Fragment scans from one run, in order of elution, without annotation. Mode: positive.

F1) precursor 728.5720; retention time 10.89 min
<pre>
(660.5847,100)
(661.5916,50)
(662.5895,18)
(685.4352,11)
(686.4258,8)
(663.6073,7)
(542.4908,7)
(666.4791,6)
(685.3887,6)
(146.9843,6)
(226.9520,5)
(725.5605,5)
</pre>

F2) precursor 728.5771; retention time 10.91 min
<pre>
(660.5888,100)
(661.5909,48)
(662.5938,22)
(685.4315,8)
(663.6009,8)
(542.4922,5)
</pre>

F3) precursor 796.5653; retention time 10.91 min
<pre>
(660.5870,100)
(661.5898,42)
(662.5914,23)
(660.4156,5)
(663.5956,4)
(158.9595,4)
(662.4768,4)
</pre>

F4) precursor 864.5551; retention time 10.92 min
<pre>
(226.9506,100)
(158.9633,72)
(660.5836,25)
(661.5577,7)
(661.6048,7)
(158.9251,6)
(660.4962,5)
(667.5073,5)
(662.5957,4)
</pre>

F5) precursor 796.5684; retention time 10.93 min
<pre>
(660.5891,100)
(661.5928,44)
(662.5976,21)
(663.5971,9)
(660.4406,5)
(661.4955,5)
(542.4905,4)
</pre>

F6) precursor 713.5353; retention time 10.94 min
<pre>
(645.5405,100)
(646.5447,45)
(647.5308,10)
(645.4057,10)
(646.4681,7)
(647.4803,7)
(132.9857,4)
</pre>

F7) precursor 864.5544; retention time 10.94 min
<pre>
(158.9658,100)
(226.9521,87)
(660.5923,18)
(660.5549,14)
(662.5793,8)
(661.5869,7)
(662.6219,6)
(660.5081,5)
(227.9515,4)
</pre>

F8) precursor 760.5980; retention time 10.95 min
<pre>
(184.0739,100)
(692.6186,99)
(693.6149,48)
(692.5366,28)
(714.6171,15)
(226.9475,14)
(689.6311,13)
(216.9308,12)
(694.6230,12)
(352.8942,10)
(184.0373,9)
(362.9200,8)
(420.8764,8)
(294.9220,8)
(689.5563,7)
(185.0573,7)
(688.6275,7)
(694.5425,6)
(715.6078,5)
(757.6394,5)
(758.5988,5)
(714.5489,5)
(573.4702,5)
(135.0038,4)
(692.4825,4)
(445.2795,4)
</pre>

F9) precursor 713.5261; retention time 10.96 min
<pre>
(645.5360,100)
(646.5472,48)
(646.4622,12)
(647.5292,8)
(226.9548,7)
(644.5900,6)
(711.6685,5)
(200.9587,5)
(710.6039,5)
(237.0170,5)
(218.9179,5)
(711.5756,4)
</pre>

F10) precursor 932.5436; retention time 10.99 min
<pre>
(226.9501,100)
(158.9659,22)
(660.5882,12)
(661.5925,4)
(294.9128,4)
</pre>

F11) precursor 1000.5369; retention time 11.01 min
<pre>
(226.9524,100)
(158.9664,32)
(998.7176,13)
(362.9270,10)
(294.9391,6)
(660.5976,5)
</pre>

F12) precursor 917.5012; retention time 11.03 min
<pre>
(226.9449,100)
(158.9689,33)
(850.6817,16)
(783.5910,14)
(782.5299,13)
(782.5814,12)
(723.4911,11)
(660.5890,10)
(146.9788,9)
(270.9768,9)
(200.9513,9)
(915.6515,6)
(446.9178,6)
(851.5611,6)
(600.5156,6)
(227.9564,6)
(234.9322,6)
(216.9277,6)
(123.1137,6)
(723.5512,6)
(850.6198,6)
(182.0046,6)
(362.9283,6)
(462.2844,6)
(849.5334,6)
(357.0688,5)
(181.0843,5)
</pre>

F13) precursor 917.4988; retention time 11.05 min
<pre>
(226.9584,100)
(158.9651,25)
(599.4982,15)
(782.5585,12)
(294.9405,11)
(600.5095,7)
(226.9056,7)
(783.5654,6)
(850.6740,6)
(851.6834,5)
(430.9115,5)
(146.9490,5)
(146.9806,5)
(648.6340,5)
(782.4850,4)
(915.6599,4)
(362.9345,4)
(498.8943,4)
</pre>

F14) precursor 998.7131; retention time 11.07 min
<pre>
(226.9540,100)
(998.7252,31)
(158.9691,25)
(294.9509,7)
(362.9265,7)
(666.4799,6)
(200.9595,6)
(662.6037,6)
(726.5422,6)
(159.9685,6)
(660.5750,5)
(996.7097,5)
(107.0630,5)
(177.9960,5)
(421.2099,5)
(430.9175,5)
(216.9229,4)
(645.1226,4)
</pre>

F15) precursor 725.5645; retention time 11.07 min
<pre>
(660.5905,100)
(685.4329,34)
(661.5864,29)
(542.4907,22)
(226.9521,20)
(686.4457,16)
(661.5403,12)
(216.9348,12)
(666.5078,10)
(725.5609,10)
(542.4406,9)
(657.5874,9)
(666.4378,9)
(543.4907,7)
(660.4671,7)
(154.9799,7)
(667.5070,6)
(317.2132,5)
(666.3482,5)
(169.0111,4)
(438.8381,4)
</pre>

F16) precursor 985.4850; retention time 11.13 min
<pre>
(226.9508,100)
(158.9652,35)
(294.9359,16)
(783.5727,10)
(146.9745,10)
(782.5847,8)
(227.9562,7)
(782.5440,7)
(850.6580,7)
(851.6937,6)
(200.9501,6)
(430.8604,5)
(723.4664,5)
(645.5650,5)
(365.8470,4)
(216.9272,4)
(599.4978,4)
(850.5438,4)
(724.4773,4)
(498.8598,4)
(751.4071,4)
</pre>

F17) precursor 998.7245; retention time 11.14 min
<pre>
(226.9535,100)
(158.9641,38)
(998.7134,27)
(362.9154,13)
(808.5541,11)
(430.9275,10)
(660.5894,10)
(243.9436,8)
(725.5887,8)
(158.9285,7)
(490.8637,7)
(725.5292,6)
(264.1354,6)
(796.5634,6)
(661.5785,6)
(270.9660,6)
(378.0659,5)
(566.8957,5)
(200.9621,5)
(175.9562,5)
(176.0610,5)
</pre>

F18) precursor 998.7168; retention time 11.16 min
<pre>
(226.9523,100)
(998.7110,20)
(158.9630,17)
(430.9312,9)
(227.9540,9)
(362.9080,6)
(294.9340,5)
(725.5625,5)
(996.7430,4)
</pre>

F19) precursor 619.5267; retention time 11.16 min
<pre>
(540.0095,100)
(475.9922,54)
(393.9622,43)
(455.9663,40)
(619.5347,36)
(616.5288,29)
(617.4807,29)
(264.2723,28)
(558.0339,28)
(134.0210,26)
(531.5666,26)
(196.9942,25)
(348.9881,24)
(252.2847,23)
(280.9965,23)
(296.1994,22)
(208.9778,22)
(190.0023,22)
(539.9277,21)
(254.9862,21)
(290.0002,21)
(456.0028,21)
(553.4365,21)
(291.8999,20)
</pre>

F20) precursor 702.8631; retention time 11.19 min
<pre>
(226.9514,100)
(184.0751,22)
(158.9671,20)
(362.9239,7)
(430.9164,5)
</pre>

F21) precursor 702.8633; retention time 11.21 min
<pre>
(226.9527,100)
(158.9649,25)
(184.0734,18)
(294.9407,7)
(362.9275,7)
(226.9047,5)
</pre>

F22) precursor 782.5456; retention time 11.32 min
<pre>
(184.0730,100)
(146.9825,76)
(226.9412,25)
(599.5031,20)
(645.5388,18)
(600.4965,13)
(176.0713,11)
(158.9673,10)
(646.5144,10)
(782.5450,9)
(577.5049,9)
(723.4890,8)
(599.4534,7)
(468.2484,7)
(601.5112,7)
(723.4498,7)
(725.4683,6)
(200.9521,6)
(184.0384,6)
(724.4988,6)
(134.9977,6)
(294.9379,5)
(578.5161,5)
(599.3947,5)
(329.2259,5)
(265.2336,5)
</pre>

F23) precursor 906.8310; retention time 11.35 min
<pre>
(226.9527,100)
(430.9176,28)
(362.9238,22)
(158.9632,21)
(294.9342,17)
(498.9006,9)
(135.0094,4)
(566.8751,4)
(227.9564,4)
(706.6434,4)
</pre>

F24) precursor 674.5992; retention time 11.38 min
<pre>
(674.6061,100)
(200.9527,51)
(671.6068,37)
(672.6086,22)
(671.5514,12)
(135.0044,9)
(270.9700,8)
(670.6143,7)
(226.9498,7)
(265.9658,6)
(404.9165,6)
(132.9869,5)
(336.9120,5)
(605.5521,5)
(387.9897,4)
(294.9113,4)
(601.4952,4)
(672.5009,4)
</pre>

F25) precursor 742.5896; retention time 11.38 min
<pre>
(674.6063,100)
(675.6060,49)
(200.9523,33)
(226.9539,16)
(135.0046,14)
(336.9346,13)
(676.6168,12)
(671.6077,12)
(677.6222,8)
(270.9654,8)
(672.6224,6)
(404.8901,5)
(675.4904,5)
(696.5634,5)
(671.4991,4)
(440.3346,4)
(676.4664,4)
</pre>

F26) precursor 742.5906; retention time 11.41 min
<pre>
(674.5983,100)
(675.6031,47)
(676.6195,27)
(671.6022,23)
(200.9538,16)
(270.9749,11)
(670.6074,8)
(672.6099,8)
(226.9476,8)
(270.9579,8)
(677.6049,7)
(675.5134,7)
(158.9601,4)
(336.9280,4)
</pre>

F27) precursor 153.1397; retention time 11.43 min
<pre>
(153.1380,100)
(125.1118,17)
(111.0981,5)
(123.1080,5)
</pre>

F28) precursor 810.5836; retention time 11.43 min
<pre>
(674.6049,100)
(675.6051,52)
(146.9811,36)
(676.6284,25)
(671.6074,19)
(625.5117,18)
(808.5744,17)
(670.6133,16)
(626.5211,15)
(749.5280,13)
(749.4980,11)
(603.5426,9)
(672.6183,9)
(672.5854,9)
(677.6118,8)
(226.9532,7)
(465.2394,7)
(750.4692,7)
(671.4661,5)
(158.9741,5)
(184.0721,5)
(671.5306,5)
(336.9249,5)
(200.9528,5)
</pre>

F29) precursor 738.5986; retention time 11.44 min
<pre>
(670.6090,100)
(674.5961,58)
(671.6135,48)
(226.9511,13)
(672.6099,10)
</pre>

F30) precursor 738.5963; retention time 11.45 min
<pre>
(670.6088,100)
(671.6153,55)
(674.6076,31)
(672.6215,15)
(226.9581,9)
(670.4703,6)
(675.5977,4)
(671.4612,4)
</pre>

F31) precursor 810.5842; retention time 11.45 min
<pre>
(674.6013,100)
(675.6092,38)
(670.6078,28)
(676.6200,28)
(671.6153,27)
(146.9830,26)
(625.5112,21)
(808.5941,13)
(672.6203,11)
(603.5391,9)
(677.6270,9)
(749.4925,8)
(626.5319,8)
(808.4851,8)
(226.9549,7)
(200.9493,7)
(626.5032,7)
(674.4545,6)
(270.9843,5)
(750.5087,5)
(158.9567,5)
(526.2615,4)
(750.4458,4)
</pre>

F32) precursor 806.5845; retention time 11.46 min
<pre>
(670.6127,100)
(671.6154,43)
(674.6055,39)
(146.9855,26)
(625.5106,15)
(603.5436,15)
(749.5020,13)
(672.6149,13)
(226.9465,6)
(675.6110,6)
(626.5228,6)
</pre>

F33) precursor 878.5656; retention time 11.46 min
<pre>
(226.9530,100)
(158.9665,62)
(146.9815,15)
(808.5790,10)
(675.6069,9)
(749.4891,8)
(809.5951,7)
(671.5901,6)
(336.9318,6)
(674.5961,5)
(810.5824,5)
(159.9722,5)
(196.0953,5)
(604.5355,5)
(626.5374,5)
(749.5342,4)
(809.5354,4)
(676.6039,4)
</pre>

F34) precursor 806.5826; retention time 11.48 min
<pre>
(670.6090,100)
(671.6155,50)
(674.6015,31)
(146.9815,18)
(625.5138,17)
(672.6232,11)
(226.9497,8)
(603.5405,8)
(749.4930,7)
(671.5123,6)
(670.4573,6)
(750.5120,6)
(164.9925,5)
(626.4896,5)
(675.6044,4)
(626.5429,4)
</pre>

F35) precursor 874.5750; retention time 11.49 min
<pre>
(158.9661,100)
(226.9522,86)
(670.6133,28)
(808.5808,26)
(625.5148,13)
(146.9862,12)
(674.6085,9)
(750.5070,6)
(706.6304,6)
(625.5612,6)
(749.5113,6)
(671.6180,5)
(146.9471,5)
(809.3442,5)
(809.5820,5)
(670.5311,5)
(809.4948,5)
(603.5256,4)
(674.4865,4)
</pre>

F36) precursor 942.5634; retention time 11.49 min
<pre>
(226.9535,100)
(158.9662,20)
(670.6065,13)
(294.9389,9)
(808.5831,7)
(671.6146,6)
</pre>

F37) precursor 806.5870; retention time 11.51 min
<pre>
(670.6091,100)
(671.6196,50)
(674.6026,23)
(146.9819,20)
(625.5198,16)
(672.6187,13)
(749.5067,13)
(226.9515,10)
(626.4885,9)
(603.5385,9)
(671.5336,8)
(158.9675,6)
</pre>

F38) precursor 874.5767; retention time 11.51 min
<pre>
(226.9517,100)
(158.9641,98)
(670.6180,26)
(146.9820,20)
(808.5972,20)
(809.5872,14)
(625.5050,13)
(671.6147,12)
(749.5111,10)
(226.9032,8)
(671.5696,8)
(625.4626,6)
(808.5312,6)
(674.6102,6)
(672.6285,5)
(603.4879,5)
(626.4971,5)
(810.5670,5)
(625.5663,5)
</pre>

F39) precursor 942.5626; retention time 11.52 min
<pre>
(226.9511,100)
(158.9656,35)
(670.6165,15)
(808.6017,13)
(294.9391,12)
(671.6213,6)
(146.9854,5)
(430.9120,5)
(625.5151,5)
(809.5939,5)
(749.5181,4)
</pre>

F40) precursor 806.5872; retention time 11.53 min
<pre>
(670.6086,100)
(671.6113,75)
(146.9833,50)
(674.6115,38)
(625.5053,23)
(226.9516,18)
(749.5131,14)
(670.4706,14)
(672.5983,12)
(674.5394,12)
(603.5256,12)
(671.5370,11)
(604.5352,8)
(146.9589,8)
(675.6270,6)
(328.9850,6)
(625.4518,5)
(750.5170,5)
(751.5096,5)
(158.9439,4)
(626.5016,4)
(106.0801,4)
(158.9713,4)
(529.2963,4)
(188.0038,4)
(675.5891,4)
(323.2311,4)
</pre>

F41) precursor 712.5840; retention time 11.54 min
<pre>
(644.5918,100)
(645.5959,42)
(646.5810,14)
(645.5170,11)
(644.4813,8)
(226.9575,6)
(644.4145,5)
</pre>

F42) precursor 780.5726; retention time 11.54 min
<pre>
(644.5967,100)
(645.5980,56)
(146.9826,27)
(646.5742,18)
(599.4939,15)
(646.6075,14)
(577.5079,11)
(644.4781,8)
(645.5112,6)
(158.9552,6)
(721.4777,5)
(723.5159,5)
</pre>

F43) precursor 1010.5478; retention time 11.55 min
<pre>
(226.9512,100)
(158.9645,26)
(294.9453,13)
(808.5823,8)
(227.9564,6)
(808.5168,5)
(809.5880,5)
(362.9266,4)
</pre>

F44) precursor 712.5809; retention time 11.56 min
<pre>
(644.5891,100)
(645.5963,37)
(644.5073,12)
(646.5762,9)
</pre>

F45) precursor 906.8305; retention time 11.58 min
<pre>
(226.9503,100)
(362.9241,61)
(430.9142,26)
(158.9622,26)
(294.9362,18)
(294.9096,11)
(498.9081,9)
(216.9272,8)
(362.8536,8)
(566.8450,7)
(670.6108,6)
(498.8697,5)
(634.8849,5)
(841.5186,5)
(298.0174,5)
(706.6349,5)
(243.9427,5)
(698.9489,5)
(363.9525,5)
(902.6725,5)
(500.9557,4)
(635.0870,4)
</pre>

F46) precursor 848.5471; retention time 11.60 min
<pre>
(158.9662,100)
(226.9526,71)
(644.5845,22)
(782.5645,11)
(158.9353,10)
(723.4961,10)
(645.6029,9)
(599.4820,8)
(146.9787,7)
(783.5805,7)
(362.9315,6)
(782.4897,6)
(780.4737,5)
(190.8859,5)
(177.0506,5)
(244.9889,5)
</pre>

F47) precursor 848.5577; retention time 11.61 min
<pre>
(226.9496,100)
(158.9653,72)
(644.5906,31)
(146.9801,31)
(782.5760,17)
(200.9486,14)
(164.9932,14)
(227.9561,13)
(599.5044,13)
(723.5018,11)
(783.5806,10)
(782.5184,10)
(645.5753,8)
(176.0443,7)
(294.9098,7)
(782.4371,7)
(783.5346,7)
(158.9344,7)
(573.4982,6)
(393.2590,6)
(263.1276,6)
(577.4952,5)
</pre>

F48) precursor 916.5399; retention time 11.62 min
<pre>
(226.9507,100)
(158.9657,26)
(294.9302,9)
(644.5960,9)
(645.5936,6)
(782.5670,5)
(723.4702,5)
(783.5724,4)
(228.9562,4)
</pre>

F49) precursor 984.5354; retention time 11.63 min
<pre>
(226.9501,100)
(158.9639,53)
(226.9179,24)
(782.5544,18)
(294.9261,10)
(644.5886,9)
(156.9741,7)
(645.6251,7)
(783.5751,7)
(809.5764,6)
(644.4544,6)
(599.5027,6)
(566.9282,5)
(146.9796,5)
(200.9478,4)
(223.0955,4)
</pre>

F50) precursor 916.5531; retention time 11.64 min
<pre>
(226.9519,100)
(158.9660,24)
(782.5673,11)
(644.5967,10)
(430.9182,8)
(645.5996,8)
(146.9849,6)
(294.9296,6)
(362.9256,6)
(158.9337,6)
(724.4837,5)
(783.5432,5)
(200.9576,5)
(315.1199,4)
(723.5000,4)
</pre>

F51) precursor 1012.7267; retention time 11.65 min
<pre>
(226.9503,100)
(1012.7239,27)
(808.5769,27)
(158.9642,26)
(294.9335,11)
(809.5948,10)
(362.9276,9)
(227.9566,8)
(749.4977,7)
(146.9842,6)
(603.5473,5)
(161.0236,5)
(670.6027,5)
(809.5027,4)
(404.9194,4)
(706.6061,4)
</pre>

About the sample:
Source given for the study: animalia
Mass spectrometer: maXis
Preparation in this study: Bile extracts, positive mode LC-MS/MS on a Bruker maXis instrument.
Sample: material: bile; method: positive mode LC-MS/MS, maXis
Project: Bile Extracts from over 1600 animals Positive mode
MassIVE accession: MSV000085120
